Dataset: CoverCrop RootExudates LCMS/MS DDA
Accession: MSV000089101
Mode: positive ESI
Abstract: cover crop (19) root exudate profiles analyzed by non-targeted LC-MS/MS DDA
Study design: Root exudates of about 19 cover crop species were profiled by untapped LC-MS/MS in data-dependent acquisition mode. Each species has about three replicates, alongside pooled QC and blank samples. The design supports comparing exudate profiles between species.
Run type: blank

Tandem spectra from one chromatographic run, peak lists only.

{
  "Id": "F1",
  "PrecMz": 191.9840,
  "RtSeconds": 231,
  "mass": [58.9955,67.0619,68.9839,107.0704,117.9706,117.9797,146.0081,146.0187,150.0906,150.1022],
  "I": [210,145,189,148,189,999,429,324,314,171]
}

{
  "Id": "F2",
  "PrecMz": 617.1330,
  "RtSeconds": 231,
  "mass": [179.0834,272.0658,308.1752,353.1655,442.0896,455.2943,456.2246,458.2124,471.0866,472.0879],
  "I": [133,173,115,138,128,118,213,123,999,203]
}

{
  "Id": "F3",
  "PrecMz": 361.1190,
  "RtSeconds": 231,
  "mass": [94.0277,124.0299,142.0282,175.1297,242.1508,263.0319,263.0965,276.0415,303.1543,304.1429],
  "I": [565,579,666,840,652,492,507,681,999,608]
}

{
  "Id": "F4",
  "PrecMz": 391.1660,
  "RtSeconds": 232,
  "mass": [186.1352,225.0702,247.0717,248.3103,254.0711,257.0824,260.0341,263.1234,296.0436,391.1629],
  "I": [999,634,402,414,536,816,536,585,402,553]
}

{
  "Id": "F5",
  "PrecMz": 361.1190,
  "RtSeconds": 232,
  "mass": [100.0812,107.0611,121.1057,131.0468,187.0484,231.1161,233.0114,279.1797,317.0867,355.0622],
  "I": [999,539,651,505,393,404,416,539,404,719]
}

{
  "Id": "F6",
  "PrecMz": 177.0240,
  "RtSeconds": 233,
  "mass": [62.0188,89.0379,89.0450,91.0517,106.0470,117.0343,131.0853,134.0341,151.0544,162.0340],
  "I": [75,999,348,146,121,651,59,105,64,98]
}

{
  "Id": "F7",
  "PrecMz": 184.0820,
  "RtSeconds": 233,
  "mass": [84.9579,98.9636,98.9720,122.1009,140.0507,154.0624,156.0829,167.0717,168.0802,182.0975],
  "I": [324,250,174,192,260,240,243,311,425,999]
}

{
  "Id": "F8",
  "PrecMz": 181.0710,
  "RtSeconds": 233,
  "mass": [77.0365,98.9626,141.0640,152.0582,153.0766,165.0718,166.0793,167.0727,167.0830,178.0884],
  "I": [158,542,181,169,230,999,524,315,235,208]
}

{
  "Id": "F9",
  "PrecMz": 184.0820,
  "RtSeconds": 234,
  "mass": [84.9616,89.0404,116.0593,124.8996,141.0742,152.0627,168.0804,169.0921,182.0912,182.0996],
  "I": [999,177,186,205,496,168,254,423,399,666]
}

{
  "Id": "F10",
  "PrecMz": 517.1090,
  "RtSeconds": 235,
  "mass": [129.1088,161.1047,171.1224,202.1393,340.2626,364.8788,369.3285,385.0924,386.0997,413.1534],
  "I": [55,151,55,48,57,166,52,999,146,42]
}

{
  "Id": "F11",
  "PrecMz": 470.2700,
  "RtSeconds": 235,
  "mass": [99.0866,128.0400,130.1104,133.0824,133.0911,187.1071,239.1500,286.1702,368.0725,425.1025],
  "I": [962,682,752,600,588,999,647,576,588,693]
}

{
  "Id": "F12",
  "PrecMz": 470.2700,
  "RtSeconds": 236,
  "mass": [84.0419,89.0584,187.1020,187.1088,231.1604,240.1289,281.1377,292.1750,336.1871,377.1178],
  "I": [500,652,896,679,999,466,466,617,454,512]
}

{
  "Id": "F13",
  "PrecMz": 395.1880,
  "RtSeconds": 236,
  "mass": [249.1049,267.1674,267.1810,270.0820,291.1046,335.2367,336.2514,349.1598,370.2535,378.2154],
  "I": [181,999,599,181,165,161,531,303,197,240]
}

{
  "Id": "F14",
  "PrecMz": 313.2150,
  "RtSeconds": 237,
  "mass": [111.1192,154.1233,163.0451,171.1512,179.1117,205.0475,223.0605,223.0719,253.2278,254.2350],
  "I": [51,744,79,293,50,67,89,58,999,291]
}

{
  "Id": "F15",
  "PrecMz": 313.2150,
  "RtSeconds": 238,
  "mass": [133.1016,154.1240,154.1345,171.1536,172.0563,177.0549,223.0675,235.1045,253.2286,254.2354],
  "I": [121,669,242,511,68,87,125,74,999,266]
}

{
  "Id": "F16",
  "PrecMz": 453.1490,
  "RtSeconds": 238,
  "mass": [180.0390,181.0872,224.1490,255.1216,307.1101,307.1245,325.0077,354.1610,378.1580,436.1062],
  "I": [168,219,191,219,790,999,292,314,269,174]
}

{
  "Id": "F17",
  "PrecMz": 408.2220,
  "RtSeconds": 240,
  "mass": [166.0300,219.0762,280.0494,336.2045,336.2295,337.2321,348.2211,348.2342,349.1692,352.0855],
  "I": [318,362,344,324,999,452,636,708,324,280]
}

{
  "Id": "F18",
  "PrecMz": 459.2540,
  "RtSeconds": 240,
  "mass": [89.0604,99.0427,133.0845,133.0949,177.1127,217.1370,230.0953,233.1327,273.0803,376.2262],
  "I": [999,164,731,182,218,110,94,94,124,124]
}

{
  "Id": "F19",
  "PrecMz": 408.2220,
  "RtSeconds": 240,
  "mass": [120.0738,120.0834,144.0824,199.0409,317.1170,336.2148,336.2341,348.2179,349.2361,380.1701],
  "I": [189,201,293,178,182,212,999,416,201,249]
}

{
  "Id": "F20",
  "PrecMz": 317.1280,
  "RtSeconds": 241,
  "mass": [77.0430,100.0763,121.0769,175.0384,187.0460,255.0151,259.1123,259.1223,271.0928,280.1381],
  "I": [726,581,545,618,581,836,654,999,569,926]
}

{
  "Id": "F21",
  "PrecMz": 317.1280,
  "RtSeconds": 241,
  "mass": [99.0501,120.0816,167.1302,194.1096,232.0996,235.1269,251.1506,261.0881,273.1372,288.1605],
  "I": [766,633,999,344,377,344,710,910,618,366]
}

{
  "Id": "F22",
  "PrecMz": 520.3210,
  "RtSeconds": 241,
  "mass": [111.0939,121.0720,133.0632,291.1867,304.2718,379.2818,449.8380,452.1832,460.2761,462.1320],
  "I": [839,719,560,620,759,600,999,660,660,600]
}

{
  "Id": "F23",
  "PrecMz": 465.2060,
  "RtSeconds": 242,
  "mass": [190.0617,242.1904,254.0348,260.0789,281.0801,296.1223,310.2562,340.2485,347.1043,430.0905],
  "I": [999,799,819,779,919,999,779,819,819,799]
}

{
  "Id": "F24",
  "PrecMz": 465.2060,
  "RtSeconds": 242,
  "mass": [108.0429,242.0411,261.1222,335.2063,393.0098,393.2142,393.2495,407.2216,421.1881,443.2278],
  "I": [469,687,738,656,484,999,671,733,562,890]
}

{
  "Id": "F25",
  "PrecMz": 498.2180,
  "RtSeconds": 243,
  "mass": [198.0524,253.1447,338.2083,354.2582,384.0731,403.1793,435.2027,453.2067,480.2462,481.3433],
  "I": [693,958,897,999,673,938,979,795,673,836]
}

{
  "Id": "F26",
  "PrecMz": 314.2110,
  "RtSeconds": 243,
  "mass": [81.0736,111.0096,114.0916,121.0975,122.1136,127.9839,131.0875,173.0944,279.0672,296.1624],
  "I": [98,65,999,68,67,83,108,72,90,95]
}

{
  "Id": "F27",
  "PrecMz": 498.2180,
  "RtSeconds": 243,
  "mass": [195.1223,241.1961,270.0420,311.1233,337.1011,361.0838,375.3161,439.0195,453.2306,481.2265],
  "I": [524,785,999,674,537,712,761,487,462,549]
}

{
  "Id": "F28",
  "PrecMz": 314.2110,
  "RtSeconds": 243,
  "mass": [114.0874,114.0955,115.0940,141.0567,145.1095,149.1028,186.1128,197.1214,204.8998,258.1311],
  "I": [682,999,219,132,276,181,118,127,127,141]
}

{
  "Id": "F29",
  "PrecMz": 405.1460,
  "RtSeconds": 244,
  "mass": [107.0928,109.0653,129.0504,144.0859,227.0979,241.1494,285.1772,347.1661,361.1751,388.2023],
  "I": [372,322,339,430,330,314,776,999,330,347]
}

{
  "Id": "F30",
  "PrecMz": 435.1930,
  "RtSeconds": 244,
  "mass": [87.0637,124.9975,144.0821,277.0824,281.1164,351.0717,387.1915,387.2161,418.2881,435.1895],
  "I": [363,229,235,299,267,288,237,304,309,999]
}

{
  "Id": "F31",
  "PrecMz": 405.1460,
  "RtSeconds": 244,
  "mass": [145.0624,201.0668,235.1248,246.0036,251.1002,301.0241,334.1748,346.2183,347.1219,347.1675],
  "I": [346,365,605,451,375,327,432,336,336,999]
}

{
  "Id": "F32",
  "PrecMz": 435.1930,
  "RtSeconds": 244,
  "mass": [141.0917,190.1239,223.0736,242.0783,244.0519,271.1571,283.0980,311.9783,387.2003,405.2086],
  "I": [999,509,553,366,410,616,455,384,785,357]
}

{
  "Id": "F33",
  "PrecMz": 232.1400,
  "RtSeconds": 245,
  "mass": [106.0649,106.0700,132.0617,145.0981,146.0963,158.0940,158.1019,162.1194,162.1283,214.1632],
  "I": [252,637,381,284,999,506,254,561,474,322]
}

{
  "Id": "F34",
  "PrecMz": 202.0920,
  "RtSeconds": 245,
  "mass": [115.0566,125.9685,131.0757,145.0878,145.0935,146.0962,159.0664,173.0840,174.0920,175.0962],
  "I": [21,25,49,102,35,58,45,26,999,105]
}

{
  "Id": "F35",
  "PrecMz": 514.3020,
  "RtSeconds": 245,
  "mass": [172.0841,187.1311,223.1307,234.1009,247.0558,249.1849,272.1096,288.0439,367.1448,424.1819],
  "I": [639,443,340,999,360,433,412,886,412,402]
}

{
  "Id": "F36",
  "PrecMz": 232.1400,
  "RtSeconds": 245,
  "mass": [105.0715,106.0648,106.0742,107.0768,132.9908,150.0107,158.0985,162.1267,174.1314,214.1542],
  "I": [225,419,264,557,233,198,951,999,282,221]
}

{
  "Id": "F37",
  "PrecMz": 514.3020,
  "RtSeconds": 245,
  "mass": [95.0643,133.0877,169.1067,206.1016,247.1317,272.1272,338.2090,347.1722,353.1277,355.2167],
  "I": [254,999,217,229,211,241,254,254,205,266]
}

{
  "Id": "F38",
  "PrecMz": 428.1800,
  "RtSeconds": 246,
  "mass": [307.1198,339.1258,339.1494,341.0681,351.1235,352.1297,369.1298,369.1513,370.1440,387.1083],
  "I": [73,257,126,73,999,237,420,82,150,68]
}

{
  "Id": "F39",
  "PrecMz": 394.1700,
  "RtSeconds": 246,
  "mass": [112.0829,120.0815,130.0738,172.0758,217.1007,224.1509,235.1032,235.1142,349.2433,394.1725],
  "I": [114,999,148,327,196,170,430,489,114,194]
}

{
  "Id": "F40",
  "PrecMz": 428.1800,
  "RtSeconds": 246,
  "mass": [129.1069,161.1038,251.1028,257.1512,339.1190,346.1489,351.1229,351.1421,369.1299,369.1444],
  "I": [98,96,75,73,226,138,999,161,573,128]
}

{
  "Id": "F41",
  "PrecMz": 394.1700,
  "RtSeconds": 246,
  "mass": [115.0809,120.0799,172.0795,175.0891,176.0754,220.1729,235.1085,335.1894,366.1379,378.2085],
  "I": [125,619,143,448,128,110,999,134,122,140]
}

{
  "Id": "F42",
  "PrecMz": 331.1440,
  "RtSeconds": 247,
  "mass": [83.0490,141.0735,166.0721,181.0377,191.1145,212.0892,217.1084,218.1091,228.9431,247.1244],
  "I": [65,84,70,69,65,64,999,89,62,82]
}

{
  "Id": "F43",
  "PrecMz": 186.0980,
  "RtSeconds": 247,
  "mass": [79.0564,100.0426,115.0465,129.0733,155.0703,156.0829,170.0952,171.1037,171.1161,172.1103],
  "I": [117,179,138,162,148,296,155,999,169,179]
}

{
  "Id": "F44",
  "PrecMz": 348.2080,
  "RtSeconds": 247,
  "mass": [166.0628,174.1053,207.1113,209.1189,220.0703,222.1590,229.1435,230.1508,274.1695,331.2043],
  "I": [105,76,111,72,81,188,999,114,94,85]
}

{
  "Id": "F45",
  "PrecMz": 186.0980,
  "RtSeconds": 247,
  "mass": [100.9578,103.0380,129.0657,145.0836,155.0732,156.0792,156.0872,157.0874,171.1046,172.1054],
  "I": [122,77,101,80,122,112,167,274,999,110]
}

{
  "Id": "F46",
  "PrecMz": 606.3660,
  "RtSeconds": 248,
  "mass": [237.0448,261.9467,341.0737,345.1225,440.9004,448.1869,455.1284,507.1614,589.2191,594.6488],
  "I": [604,999,650,627,604,697,604,697,743,859]
}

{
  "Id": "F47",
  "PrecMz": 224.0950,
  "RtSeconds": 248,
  "mass": [96.9379,97.9470,97.9709,105.0375,109.0299,124.9006,126.1250,137.0974,142.9093,209.0859],
  "I": [231,178,999,228,138,203,126,117,280,168]
}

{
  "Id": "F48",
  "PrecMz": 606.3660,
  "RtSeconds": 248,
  "mass": [256.1857,284.1809,327.1870,337.1379,407.2442,424.0576,467.1638,524.1970,528.8527,531.2541],
  "I": [533,440,999,453,346,453,426,373,373,386]
}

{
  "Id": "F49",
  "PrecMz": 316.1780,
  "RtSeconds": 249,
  "mass": [131.0860,166.1276,184.1340,184.1433,242.1368,252.1971,253.1945,270.2084,271.2032,298.1927],
  "I": [131,122,162,122,151,839,160,999,170,138]
}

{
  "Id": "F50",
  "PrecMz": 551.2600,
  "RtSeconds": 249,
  "mass": [289.1080,391.2389,418.2475,420.2454,422.2644,463.2781,488.2261,534.2421,534.2609,535.2419],
  "I": [91,451,123,121,103,148,160,319,999,119]
}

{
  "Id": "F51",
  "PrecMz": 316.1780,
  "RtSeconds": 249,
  "mass": [96.0851,131.0851,184.1356,195.0572,252.1917,252.2063,253.1986,270.2086,270.2297,271.2141],
  "I": [152,164,180,173,714,635,262,999,200,279]
}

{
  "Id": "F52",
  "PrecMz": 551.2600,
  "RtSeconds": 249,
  "mass": [278.1554,347.0844,365.1926,391.2308,462.2661,534.2438,534.2620,534.2846,535.2394,535.2551],
  "I": [116,99,104,193,241,339,999,177,116,232]
}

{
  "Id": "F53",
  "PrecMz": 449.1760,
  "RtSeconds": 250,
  "mass": [150.0733,218.1001,231.0851,269.0965,275.1074,341.2352,343.1744,404.2504,419.1936,431.2459],
  "I": [841,948,999,715,984,715,769,680,662,664]
}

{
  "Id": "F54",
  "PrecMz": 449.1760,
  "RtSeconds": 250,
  "mass": [152.0589,261.1335,262.1684,320.1366,359.1693,361.7952,366.2144,385.1525,407.6622,414.2680],
  "I": [411,999,691,392,312,327,308,308,504,308]
}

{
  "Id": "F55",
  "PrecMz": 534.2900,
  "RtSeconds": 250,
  "mass": [89.0608,103.0371,103.0434,131.0702,133.0850,147.0647,147.0717,192.1082,207.1341,231.0730],
  "I": [508,517,332,221,999,275,288,251,256,269]
}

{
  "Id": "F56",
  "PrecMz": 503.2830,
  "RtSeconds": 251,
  "mass": [74.0663,87.0497,89.0594,133.0851,133.0934,177.1172,250.0833,257.1477,283.1243,342.1992],
  "I": [95,95,860,999,288,143,85,89,106,95]
}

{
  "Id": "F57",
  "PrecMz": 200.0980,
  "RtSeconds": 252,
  "mass": [55.0588,72.0424,72.9395,82.0326,89.9380,96.9614,100.0383,101.0237,116.0539,117.9303],
  "I": [81,179,117,205,103,452,999,117,89,114]
}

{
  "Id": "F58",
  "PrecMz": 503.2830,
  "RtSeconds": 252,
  "mass": [89.0560,89.0620,99.0426,99.0464,120.0835,133.0857,145.0648,244.0374,384.1458,433.1793],
  "I": [267,550,301,110,123,999,109,91,95,142]
}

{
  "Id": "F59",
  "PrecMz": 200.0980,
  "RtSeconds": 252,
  "mass": [72.0458,82.0308,83.0914,96.9622,100.0405,100.0487,117.9344,128.0556,174.0174,185.1214],
  "I": [332,234,108,236,999,285,113,113,177,128]
}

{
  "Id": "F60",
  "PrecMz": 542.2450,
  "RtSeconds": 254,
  "mass": [225.1054,255.0955,281.0453,311.1927,332.4062,361.0362,380.0977,392.7286,440.2202,497.2249],
  "I": [339,999,478,339,400,373,382,426,330,486]
}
